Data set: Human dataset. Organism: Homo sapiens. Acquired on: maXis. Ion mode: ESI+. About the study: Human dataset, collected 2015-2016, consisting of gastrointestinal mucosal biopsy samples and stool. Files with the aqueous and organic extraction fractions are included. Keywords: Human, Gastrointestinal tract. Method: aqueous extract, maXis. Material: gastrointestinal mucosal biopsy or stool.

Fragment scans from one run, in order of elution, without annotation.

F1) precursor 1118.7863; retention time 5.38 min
(104.054, 41.1) (129.103, 38.2) (256.132, 25.7) (292.081, 36.9) (305.101, 50.3) (408.111, 43.3) (431.145, 32.0) (465.133, 100.0) (485.241, 25.5) (536.170, 36.5)

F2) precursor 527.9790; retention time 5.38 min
(102.068, 37.8) (124.081, 27.0) (133.087, 100.0) (134.090, 12.2) (144.078, 25.1) (146.096, 22.3) (166.091, 12.6) (177.113, 57.3) (221.138, 15.0) (393.211, 13.3)

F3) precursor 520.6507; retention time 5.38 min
(102.069, 50.6) (111.074, 10.3) (124.082, 28.8) (131.066, 10.2) (133.087, 100.0) (144.075, 12.4) (146.096, 22.9) (155.101, 17.7) (177.114, 53.2) (221.141, 12.5)

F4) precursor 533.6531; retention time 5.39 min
(124.083, 17.0) (133.087, 100.0) (139.052, 15.7) (144.079, 56.6) (146.096, 24.0) (152.065, 17.1) (166.091, 23.1) (175.092, 18.0) (177.114, 88.8) (188.107, 18.1)

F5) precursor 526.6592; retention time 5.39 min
(102.067, 37.1) (124.082, 25.4) (133.087, 100.0) (144.081, 11.1) (146.094, 13.6) (155.098, 11.7) (166.088, 10.2) (177.114, 46.3) (221.144, 9.3) (393.211, 11.0)

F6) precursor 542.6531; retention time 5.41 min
(102.069, 45.9) (124.082, 34.1) (133.087, 100.0) (144.078, 37.3) (146.096, 28.2) (166.091, 27.1) (177.115, 70.5) (221.141, 17.8) (540.636, 19.4) (540.972, 25.9)

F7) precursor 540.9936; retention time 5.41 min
(102.068, 34.3) (124.082, 25.1) (133.089, 100.0) (144.079, 24.3) (146.095, 31.3) (166.092, 20.1) (177.114, 57.5) (221.142, 14.4) (437.244, 19.2) (481.268, 13.8)

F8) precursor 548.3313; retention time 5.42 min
(102.071, 14.0) (124.081, 21.9) (133.088, 100.0) (144.080, 51.6) (146.095, 14.6) (152.060, 17.7) (166.094, 37.2) (177.115, 69.4) (188.105, 14.8) (221.143, 15.5)

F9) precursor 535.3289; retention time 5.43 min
(102.068, 42.3) (124.083, 25.6) (133.088, 100.0) (134.093, 9.1) (144.081, 10.3) (146.096, 29.2) (155.101, 20.2) (168.105, 10.5) (177.114, 54.8) (265.162, 8.3)

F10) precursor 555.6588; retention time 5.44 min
(102.069, 41.9) (124.083, 33.3) (133.088, 97.6) (144.078, 35.4) (146.096, 26.1) (155.102, 16.1) (166.092, 31.8) (177.114, 100.0) (188.102, 15.7) (221.140, 29.1)

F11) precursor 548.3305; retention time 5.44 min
(102.069, 34.7) (124.082, 27.2) (133.087, 100.0) (144.079, 14.7) (146.095, 14.9) (155.100, 15.0) (175.099, 8.9) (177.114, 61.8) (188.108, 9.7) (221.142, 11.0)

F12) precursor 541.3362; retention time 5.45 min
(102.068, 34.6) (124.083, 31.8) (133.087, 100.0) (134.086, 21.7) (144.078, 39.9) (146.097, 24.4) (166.092, 18.6) (177.116, 93.4) (349.189, 19.5) (437.230, 19.6)

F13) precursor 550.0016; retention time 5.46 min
(102.069, 52.8) (124.081, 51.2) (133.087, 100.0) (134.090, 9.9) (144.078, 9.1) (146.095, 28.6) (155.099, 13.0) (166.089, 8.2) (177.113, 53.7) (221.140, 8.5)

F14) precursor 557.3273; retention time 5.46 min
(102.068, 29.2) (124.083, 31.1) (133.087, 100.0) (144.078, 33.6) (146.095, 24.7) (155.100, 24.9) (166.092, 25.1) (177.113, 70.4) (221.138, 21.2) (555.311, 18.8)

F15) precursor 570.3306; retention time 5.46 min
(102.069, 18.4) (124.082, 19.3) (133.087, 100.0) (144.078, 96.5) (146.092, 34.7) (155.098, 21.0) (166.092, 47.9) (177.113, 92.0) (221.140, 33.8) (525.286, 18.7)

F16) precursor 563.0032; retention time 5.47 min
(102.068, 42.0) (111.073, 11.0) (124.082, 28.9) (133.086, 100.0) (134.090, 13.1) (144.079, 13.5) (146.094, 30.2) (155.101, 22.7) (166.089, 15.2) (177.114, 65.7)

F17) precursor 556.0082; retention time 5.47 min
(102.067, 38.5) (124.082, 31.8) (133.087, 100.0) (144.076, 27.8) (146.095, 23.8) (155.098, 19.2) (166.090, 14.0) (177.113, 59.1) (221.137, 12.7) (349.188, 11.8)

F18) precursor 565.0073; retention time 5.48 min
(102.067, 44.0) (111.074, 7.7) (124.080, 28.9) (133.086, 100.0) (134.089, 9.0) (144.077, 11.6) (146.094, 18.6) (155.099, 9.4) (177.113, 44.8) (221.139, 9.4)

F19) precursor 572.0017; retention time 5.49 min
(102.068, 27.9) (124.081, 25.0) (133.087, 100.0) (134.089, 19.3) (144.076, 31.8) (146.095, 24.6) (166.091, 28.8) (177.113, 47.0) (221.140, 18.6) (570.316, 16.1)

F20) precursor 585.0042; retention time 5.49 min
(102.068, 46.7) (124.080, 26.0) (133.087, 95.6) (144.077, 80.6) (166.091, 60.5) (177.112, 100.0) (178.115, 25.3) (188.103, 53.9) (199.091, 26.3) (221.141, 39.8)

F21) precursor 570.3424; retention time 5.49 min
(102.068, 34.6) (124.081, 23.4) (133.087, 100.0) (144.077, 38.9) (146.094, 17.8) (166.091, 18.2) (168.108, 13.3) (177.111, 62.5) (221.139, 11.0) (393.203, 9.6)

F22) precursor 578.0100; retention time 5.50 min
(102.068, 38.5) (124.082, 33.9) (133.085, 100.0) (144.077, 33.9) (146.094, 21.5) (155.099, 25.3) (166.091, 19.9) (177.112, 71.8) (188.106, 27.6) (221.140, 17.0)

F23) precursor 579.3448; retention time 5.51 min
(102.067, 41.9) (124.081, 36.0) (133.086, 100.0) (134.090, 13.1) (144.077, 18.8) (146.094, 16.5) (155.098, 23.0) (177.111, 42.1) (188.104, 8.8) (221.141, 11.0)

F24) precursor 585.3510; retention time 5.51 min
(102.068, 29.0) (124.081, 31.3) (133.086, 100.0) (144.077, 45.8) (146.094, 31.5) (155.100, 23.2) (166.089, 30.0) (177.113, 78.6) (188.103, 15.9) (221.138, 21.4)

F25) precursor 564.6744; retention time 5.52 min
(102.067, 74.9) (111.071, 18.7) (124.081, 51.1) (133.087, 100.0) (134.091, 15.4) (145.090, 9.3) (146.096, 13.8) (155.100, 29.6) (177.112, 52.7) (221.139, 21.1)

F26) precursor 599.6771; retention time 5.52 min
(124.080, 19.8) (133.086, 100.0) (144.077, 89.8) (166.092, 52.2) (177.113, 68.1) (188.105, 20.6) (210.116, 36.5) (221.139, 27.2) (284.139, 14.0) (599.668, 34.3)

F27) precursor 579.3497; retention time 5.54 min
(102.068, 45.1) (124.079, 13.4) (133.087, 100.0) (134.089, 13.1) (144.079, 10.4) (146.095, 9.8) (152.060, 9.0) (155.099, 24.6) (168.107, 8.7) (177.114, 31.7)

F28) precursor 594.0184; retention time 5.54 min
(102.068, 52.1) (124.081, 36.0) (131.067, 9.9) (133.087, 100.0) (144.079, 19.9) (146.094, 23.9) (155.099, 9.3) (159.101, 9.4) (177.113, 52.7) (221.136, 12.8)

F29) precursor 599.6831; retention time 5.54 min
(102.068, 33.2) (124.082, 19.2) (133.086, 100.0) (144.077, 37.0) (166.089, 26.0) (177.113, 67.5) (178.117, 17.2) (188.103, 16.6) (221.140, 15.3) (525.273, 15.7)

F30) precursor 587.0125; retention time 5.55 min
(102.068, 33.9) (124.082, 40.3) (133.087, 100.0) (134.086, 15.5) (144.079, 49.8) (168.103, 18.5) (177.114, 46.3) (188.108, 20.0) (221.141, 32.1) (349.184, 19.0)

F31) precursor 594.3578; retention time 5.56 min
(102.068, 32.7) (124.081, 18.2) (133.086, 100.0) (146.093, 16.6) (155.098, 17.4) (166.089, 9.3) (175.099, 9.4) (177.114, 39.5) (188.101, 8.9) (309.199, 8.3)

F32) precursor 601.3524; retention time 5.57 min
(102.069, 43.4) (124.080, 77.6) (133.086, 100.0) (144.079, 33.1) (146.094, 33.8) (166.091, 31.7) (177.114, 74.8) (221.140, 42.5) (569.310, 25.5) (599.331, 25.2)

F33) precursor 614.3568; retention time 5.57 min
(102.068, 30.6) (124.082, 29.5) (133.086, 100.0) (144.078, 70.9) (146.093, 38.6) (155.101, 27.9) (166.090, 45.0) (177.112, 96.1) (221.139, 31.0) (375.201, 27.0)

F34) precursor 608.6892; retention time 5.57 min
(102.068, 43.2) (117.093, 9.8) (124.082, 34.0) (133.087, 100.0) (137.063, 13.5) (144.079, 13.9) (146.094, 20.0) (155.100, 18.5) (177.113, 49.4) (221.135, 13.0)

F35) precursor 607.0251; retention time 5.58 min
(102.066, 44.3) (113.058, 11.6) (124.080, 35.1) (133.086, 100.0) (144.076, 16.0) (146.096, 26.1) (155.099, 18.8) (177.112, 55.5) (219.132, 10.0) (221.136, 11.3)

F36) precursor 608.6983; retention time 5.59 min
(102.068, 68.7) (124.081, 41.7) (133.085, 100.0) (144.076, 14.6) (146.094, 27.6) (155.098, 16.8) (166.085, 22.2) (168.108, 12.9) (177.110, 56.2) (178.118, 13.8)

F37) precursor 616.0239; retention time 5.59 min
(102.067, 32.1) (124.079, 22.0) (133.087, 75.9) (144.076, 32.9) (146.095, 56.7) (166.089, 35.8) (177.112, 100.0) (188.102, 25.9) (221.138, 34.0) (614.005, 19.1)

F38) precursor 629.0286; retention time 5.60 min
(102.066, 30.9) (124.081, 22.1) (133.086, 100.0) (144.075, 38.1) (146.097, 23.1) (166.090, 39.9) (177.111, 80.4) (178.112, 16.3) (210.109, 13.4) (221.139, 19.4)

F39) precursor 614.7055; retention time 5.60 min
(102.067, 39.7) (133.087, 100.0) (144.076, 18.4) (146.094, 29.6) (166.088, 24.7) (168.109, 18.5) (177.113, 26.3) (178.115, 22.6) (188.104, 31.2) (435.207, 16.2)

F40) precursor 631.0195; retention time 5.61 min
(102.067, 24.4) (124.082, 32.5) (133.085, 88.0) (144.078, 39.7) (166.090, 20.0) (177.112, 100.0) (178.114, 23.0) (188.105, 35.1) (221.138, 28.0) (628.677, 19.5)

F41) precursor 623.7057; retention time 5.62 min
(133.086, 2.3) (393.967, 3.0) (413.974, 2.2) (415.969, 3.0) (455.983, 2.7) (475.989, 4.7) (477.986, 6.7) (540.002, 13.1) (558.012, 5.1) (622.025, 100.0)

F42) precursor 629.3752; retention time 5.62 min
(102.067, 41.0) (124.079, 25.0) (133.084, 100.0) (138.036, 18.0) (144.078, 43.8) (146.094, 30.9) (166.089, 21.0) (177.112, 72.2) (221.140, 17.1) (569.308, 19.9)

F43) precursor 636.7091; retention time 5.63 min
(102.069, 32.5) (124.080, 20.2) (131.069, 11.8) (133.085, 100.0) (144.077, 22.4) (146.092, 23.2) (155.099, 22.4) (166.089, 24.8) (175.090, 14.8) (177.111, 58.9)

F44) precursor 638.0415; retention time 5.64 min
(102.067, 75.1) (113.059, 11.6) (120.085, 11.5) (124.080, 39.4) (133.084, 100.0) (146.090, 42.3) (155.097, 19.5) (177.112, 71.4) (221.139, 20.2) (259.082, 11.7)

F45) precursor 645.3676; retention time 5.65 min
(102.067, 56.8) (124.080, 46.8) (133.084, 100.0) (144.078, 84.4) (166.089, 37.2) (177.109, 78.4) (210.111, 25.0) (349.188, 30.2) (437.232, 31.3) (643.367, 34.7)

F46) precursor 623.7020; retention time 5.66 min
(393.965, 2.8) (413.969, 2.3) (415.967, 2.7) (455.980, 2.8) (475.984, 3.5) (477.982, 6.6) (539.999, 14.0) (540.999, 2.0) (558.008, 4.8) (622.022, 100.0)

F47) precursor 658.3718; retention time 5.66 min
(102.064, 36.8) (124.080, 25.7) (133.084, 100.0) (144.075, 34.4) (146.092, 16.6) (166.087, 21.5) (177.112, 52.7) (188.097, 24.5) (210.120, 16.2) (221.138, 30.1)

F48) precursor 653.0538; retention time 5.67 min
(102.067, 23.5) (113.058, 22.9) (124.078, 20.1) (133.085, 100.0) (134.088, 14.1) (144.070, 19.0) (146.093, 18.9) (155.097, 20.3) (177.113, 60.6) (525.304, 15.0)

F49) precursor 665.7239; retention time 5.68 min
(102.067, 18.3) (133.086, 48.9) (136.059, 16.7) (152.059, 15.6) (155.095, 25.2) (177.109, 48.5) (221.138, 21.2) (321.129, 15.1) (557.995, 16.7) (622.024, 100.0)

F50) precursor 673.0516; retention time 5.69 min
(124.079, 31.1) (129.099, 15.8) (133.085, 100.0) (134.086, 29.3) (144.077, 27.9) (166.090, 31.3) (175.094, 22.0) (177.111, 54.7) (210.118, 20.0) (221.137, 25.1)

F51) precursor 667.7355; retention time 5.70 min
(102.067, 29.4) (124.082, 32.5) (129.101, 20.3) (133.087, 55.0) (159.101, 15.4) (177.113, 37.6) (188.105, 18.3) (215.136, 18.2) (622.027, 100.0) (623.031, 18.2)

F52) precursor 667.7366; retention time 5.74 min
(120.079, 12.5) (129.103, 11.4) (133.084, 10.3) (146.098, 10.1) (177.112, 17.1) (199.105, 11.7) (221.131, 13.9) (249.129, 12.9) (622.029, 100.0) (623.034, 16.2)

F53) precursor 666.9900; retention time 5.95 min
(110.070, 17.2) (120.083, 21.3) (142.070, 14.2) (166.090, 26.5) (186.081, 15.0) (209.098, 20.3) (219.144, 16.7) (540.009, 16.8) (622.020, 100.0) (623.036, 15.3)

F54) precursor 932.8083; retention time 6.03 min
(104.051, 23.7) (120.079, 31.1) (129.103, 45.1) (136.075, 100.0) (141.104, 22.4) (169.134, 24.2) (195.075, 30.5) (212.104, 22.9) (217.136, 23.3) (465.128, 39.4)

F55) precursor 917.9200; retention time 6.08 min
(120.080, 39.7) (129.102, 92.2) (136.074, 56.6) (159.087, 22.9) (212.105, 28.1) (217.137, 100.0) (227.105, 48.1) (228.135, 28.3) (243.132, 24.0) (292.167, 23.6)

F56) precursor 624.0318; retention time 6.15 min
(331.953, 3.0) (393.969, 4.4) (415.973, 2.6) (455.988, 4.9) (475.993, 5.6) (477.988, 7.0) (540.004, 17.8) (558.014, 6.1) (622.029, 100.0) (624.031, 3.2)

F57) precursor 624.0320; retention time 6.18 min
(331.954, 2.8) (393.972, 4.8) (415.973, 3.1) (455.988, 4.6) (475.993, 4.9) (477.990, 7.3) (540.005, 17.1) (558.015, 5.3) (622.030, 100.0) (624.036, 3.0)

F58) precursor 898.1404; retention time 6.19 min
(110.070, 41.9) (120.080, 100.0) (129.105, 70.0) (148.061, 35.9) (159.087, 31.3) (171.109, 47.0) (226.119, 39.3) (231.124, 31.3) (261.137, 55.6) (417.194, 38.8)

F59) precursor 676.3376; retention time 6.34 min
(104.053, 42.8) (120.082, 26.3) (129.102, 29.1) (159.096, 41.7) (188.070, 100.0) (203.123, 32.2) (205.098, 38.7) (245.096, 86.5) (276.139, 28.2) (344.167, 31.7)

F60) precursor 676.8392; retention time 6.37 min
(104.054, 64.2) (120.081, 79.0) (129.101, 65.0) (188.068, 54.2) (205.100, 52.0) (217.083, 68.6) (245.097, 100.0) (344.168, 59.7) (364.152, 53.1) (542.236, 44.5)

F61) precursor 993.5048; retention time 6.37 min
(110.071, 54.2) (120.080, 55.3) (129.101, 100.0) (136.076, 45.0) (159.092, 46.0) (228.174, 38.8) (244.094, 33.9) (356.217, 54.2) (415.199, 33.9) (443.193, 34.4)

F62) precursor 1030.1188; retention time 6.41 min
(120.081, 100.0) (157.060, 30.9) (159.090, 37.4) (201.105, 37.0) (219.113, 26.8) (229.098, 39.9) (230.113, 40.4) (272.107, 34.6) (376.168, 53.0) (489.250, 34.2)

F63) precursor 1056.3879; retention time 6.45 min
(120.082, 51.9) (129.104, 100.0) (136.071, 20.1) (187.107, 21.3) (215.102, 26.9) (228.171, 23.5) (231.174, 20.2) (233.165, 27.2) (243.133, 31.5) (261.154, 35.6)

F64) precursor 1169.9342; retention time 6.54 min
(110.073, 28.8) (120.082, 55.9) (129.102, 100.0) (201.127, 27.8) (204.092, 31.8) (226.119, 27.6) (228.133, 33.0) (244.095, 39.2) (371.191, 28.8) (730.897, 33.7)

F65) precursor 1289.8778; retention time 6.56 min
(129.102, 100.0) (187.105, 38.7) (202.080, 22.9) (215.102, 24.8) (228.173, 29.2) (231.168, 23.9) (243.136, 28.1) (244.093, 25.3) (261.160, 34.1) (390.203, 28.1)

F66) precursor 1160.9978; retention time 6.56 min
(120.082, 71.9) (129.102, 100.0) (215.104, 30.2) (228.171, 36.4) (231.169, 26.4) (233.170, 37.7) (240.136, 20.0) (243.136, 38.5) (244.093, 28.4) (344.144, 25.1)

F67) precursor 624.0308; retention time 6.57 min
(393.972, 4.1) (415.973, 2.6) (455.991, 4.0) (475.992, 4.3) (477.987, 6.6) (540.006, 17.9) (541.010, 2.7) (558.014, 5.4) (622.029, 100.0) (624.036, 2.9)

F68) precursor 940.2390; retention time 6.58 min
(110.072, 27.1) (120.081, 90.9) (129.101, 100.0) (136.074, 65.5) (185.163, 27.8) (213.090, 32.8) (259.104, 46.0) (277.119, 32.8) (716.435, 40.9) (823.520, 35.2)

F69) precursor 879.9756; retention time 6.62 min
(120.081, 100.0) (129.102, 41.0) (199.071, 16.8) (201.124, 17.2) (215.142, 21.4) (216.098, 38.2) (259.101, 22.0) (356.141, 23.9) (716.448, 19.8) (716.941, 18.5)

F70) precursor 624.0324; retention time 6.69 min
(331.953, 3.1) (393.972, 4.4) (415.971, 2.6) (455.986, 2.9) (475.993, 3.8) (477.989, 6.8) (540.007, 19.8) (558.017, 6.6) (622.029, 100.0) (624.033, 2.8)

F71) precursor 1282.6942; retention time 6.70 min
(120.081, 84.0) (129.102, 86.4) (136.076, 100.0) (216.101, 44.4) (226.152, 50.7) (246.122, 57.5) (284.125, 63.4) (684.862, 49.9) (1047.111, 43.9) (1104.149, 48.8)

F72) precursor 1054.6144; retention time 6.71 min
(110.076, 33.3) (120.080, 68.0) (129.102, 100.0) (130.108, 33.3) (136.077, 44.0) (173.129, 46.6) (213.088, 34.8) (215.106, 52.2) (215.140, 45.8) (243.132, 33.5)

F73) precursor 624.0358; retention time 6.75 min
(393.971, 4.5) (413.978, 2.6) (415.974, 2.7) (455.987, 3.2) (475.992, 4.1) (477.989, 5.5) (540.005, 15.7) (558.018, 6.5) (622.029, 100.0) (624.031, 2.9)

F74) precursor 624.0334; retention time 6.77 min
(331.954, 2.5) (393.971, 3.7) (455.984, 3.4) (475.993, 4.7) (477.990, 6.7) (540.006, 16.0) (541.008, 2.5) (558.016, 4.9) (622.029, 100.0) (624.036, 3.1)

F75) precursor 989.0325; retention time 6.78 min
(120.082, 100.0) (129.102, 61.3) (133.060, 49.8) (227.101, 39.7) (234.148, 30.3) (244.093, 71.0) (246.110, 33.2) (357.142, 52.2) (741.905, 33.1) (791.954, 30.7)

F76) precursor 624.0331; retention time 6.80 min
(393.971, 3.5) (413.977, 2.8) (415.976, 2.3) (455.985, 3.5) (475.996, 3.1) (477.988, 6.5) (540.005, 18.3) (558.015, 5.6) (622.029, 100.0) (624.035, 2.7)

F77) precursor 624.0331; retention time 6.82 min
(331.953, 2.8) (393.971, 5.2) (415.972, 3.2) (455.988, 2.9) (475.993, 3.8) (477.990, 8.9) (540.006, 17.0) (558.015, 6.1) (622.029, 100.0) (624.034, 3.0)

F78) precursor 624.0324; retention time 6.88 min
(331.953, 3.4) (393.972, 4.8) (413.977, 2.7) (455.988, 3.9) (475.992, 4.9) (477.988, 6.3) (540.006, 16.0) (558.015, 5.5) (622.029, 100.0) (624.030, 3.4)

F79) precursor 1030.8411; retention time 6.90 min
(104.053, 33.0) (120.080, 45.6) (159.092, 100.0) (245.096, 68.4) (344.164, 48.7) (347.230, 44.8) (475.284, 54.0) (542.227, 26.6) (574.355, 31.1) (741.361, 21.5)

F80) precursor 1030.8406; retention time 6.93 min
(104.053, 38.5) (120.082, 61.5) (147.113, 46.1) (159.091, 100.0) (245.094, 78.6) (344.164, 67.9) (347.228, 56.2) (475.287, 68.7) (574.354, 30.2) (707.305, 38.6)

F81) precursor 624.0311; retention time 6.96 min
(393.971, 4.4) (413.976, 2.4) (415.970, 3.1) (455.987, 4.0) (475.993, 5.4) (477.990, 7.2) (540.005, 15.5) (558.016, 6.2) (622.029, 100.0) (624.034, 2.6)

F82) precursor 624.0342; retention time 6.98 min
(393.971, 4.5) (413.973, 3.6) (455.987, 3.9) (475.994, 5.0) (477.989, 7.3) (540.005, 15.5) (541.006, 3.3) (558.016, 5.5) (622.029, 100.0) (624.029, 3.1)

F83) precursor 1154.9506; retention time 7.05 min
(120.080, 52.4) (129.103, 100.0) (130.064, 42.9) (136.075, 46.0) (141.105, 41.1) (159.094, 44.2) (215.139, 48.3) (275.169, 42.6) (284.126, 69.5) (953.874, 45.2)

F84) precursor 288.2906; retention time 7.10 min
(104.110, 12.4) (106.086, 26.5) (136.999, 11.2) (144.054, 11.7) (148.003, 11.2) (172.108, 13.1) (181.099, 11.7) (197.052, 12.0) (206.933, 11.3) (288.292, 100.0)

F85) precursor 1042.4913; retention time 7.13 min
(110.071, 48.4) (120.082, 100.0) (129.103, 48.6) (136.074, 41.3) (159.090, 72.7) (171.079, 41.0) (233.095, 42.5) (244.092, 66.3) (358.139, 42.8) (376.190, 39.7)

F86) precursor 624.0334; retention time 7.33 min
(393.971, 3.8) (413.977, 2.7) (415.973, 2.9) (455.987, 3.1) (475.994, 4.9) (477.989, 5.9) (540.006, 15.4) (558.015, 5.9) (622.030, 100.0) (624.034, 3.1)

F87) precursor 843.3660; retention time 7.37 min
(120.082, 100.0) (129.101, 65.2) (136.074, 85.4) (143.117, 48.3) (159.093, 34.5) (173.120, 33.2) (211.147, 42.7) (226.161, 32.5) (313.185, 30.9) (700.356, 35.0)

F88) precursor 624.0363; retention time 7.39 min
(393.972, 4.0) (413.977, 2.3) (415.971, 2.4) (455.985, 2.9) (475.993, 3.9) (477.988, 6.7) (540.006, 13.1) (558.015, 3.7) (622.029, 100.0) (624.034, 2.7)

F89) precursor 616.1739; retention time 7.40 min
(152.064, 6.2) (251.889, 5.6) (498.155, 6.3) (557.161, 44.1) (558.169, 19.5) (559.164, 8.1) (614.056, 6.7) (614.159, 10.2) (614.192, 10.3) (616.175, 100.0)

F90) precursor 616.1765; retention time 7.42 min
(498.147, 5.4) (543.152, 2.1) (555.172, 5.3) (556.160, 2.5) (557.164, 45.8) (558.163, 20.4) (559.168, 5.6) (614.171, 6.2) (614.240, 2.2) (616.177, 100.0)

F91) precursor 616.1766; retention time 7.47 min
(498.148, 6.0) (499.154, 1.2) (543.156, 2.1) (555.166, 2.7) (556.172, 1.4) (557.162, 36.3) (558.167, 15.1) (559.161, 4.3) (614.181, 8.2) (616.177, 100.0)

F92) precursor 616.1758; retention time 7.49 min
(498.150, 3.0) (499.159, 1.6) (543.143, 1.3) (555.165, 5.2) (556.169, 2.1) (557.165, 51.3) (558.165, 18.5) (559.165, 2.4) (614.181, 7.9) (616.177, 100.0)

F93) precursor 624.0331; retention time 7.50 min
(393.971, 4.9) (413.975, 2.9) (415.972, 3.1) (455.987, 3.2) (475.993, 3.8) (477.989, 7.3) (540.004, 15.7) (558.014, 4.5) (622.029, 100.0) (624.035, 3.6)

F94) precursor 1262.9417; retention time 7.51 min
(129.101, 59.5) (173.071, 41.8) (204.134, 46.3) (242.149, 46.1) (315.126, 50.6) (326.172, 100.0) (454.222, 64.8) (742.326, 43.8) (794.406, 44.4) (1020.561, 51.7)

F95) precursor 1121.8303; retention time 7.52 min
(120.082, 68.1) (129.102, 69.6) (136.076, 74.7) (204.137, 89.6) (217.066, 65.9) (315.129, 80.4) (326.173, 100.0) (794.404, 82.4) (795.411, 73.2) (908.499, 65.5)

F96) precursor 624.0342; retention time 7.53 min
(331.953, 2.8) (393.972, 3.7) (415.973, 3.0) (455.986, 3.5) (475.992, 2.9) (477.989, 6.8) (540.005, 16.1) (558.015, 6.4) (622.029, 100.0) (624.032, 3.0)

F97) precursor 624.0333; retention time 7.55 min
(331.953, 2.8) (393.968, 4.4) (415.973, 3.2) (455.987, 3.5) (475.994, 4.5) (477.989, 7.4) (540.003, 16.8) (558.015, 6.0) (622.029, 100.0) (624.034, 2.9)

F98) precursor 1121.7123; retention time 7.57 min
(120.081, 91.0) (136.075, 61.5) (204.133, 52.2) (284.204, 44.7) (313.195, 44.5) (315.123, 49.9) (326.173, 100.0) (525.265, 46.2) (794.413, 59.8) (907.496, 49.5)

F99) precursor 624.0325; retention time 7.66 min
(393.970, 4.1) (415.973, 2.8) (455.988, 3.5) (475.994, 3.7) (477.987, 6.9) (540.005, 15.5) (541.006, 2.5) (558.016, 6.3) (622.028, 100.0) (624.032, 3.3)

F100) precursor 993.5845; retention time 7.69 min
(120.082, 100.0) (129.070, 56.7) (185.128, 64.0) (243.137, 54.6) (284.071, 48.6) (302.080, 63.0) (320.093, 63.7) (415.161, 66.5) (484.246, 51.9) (644.281, 87.2)
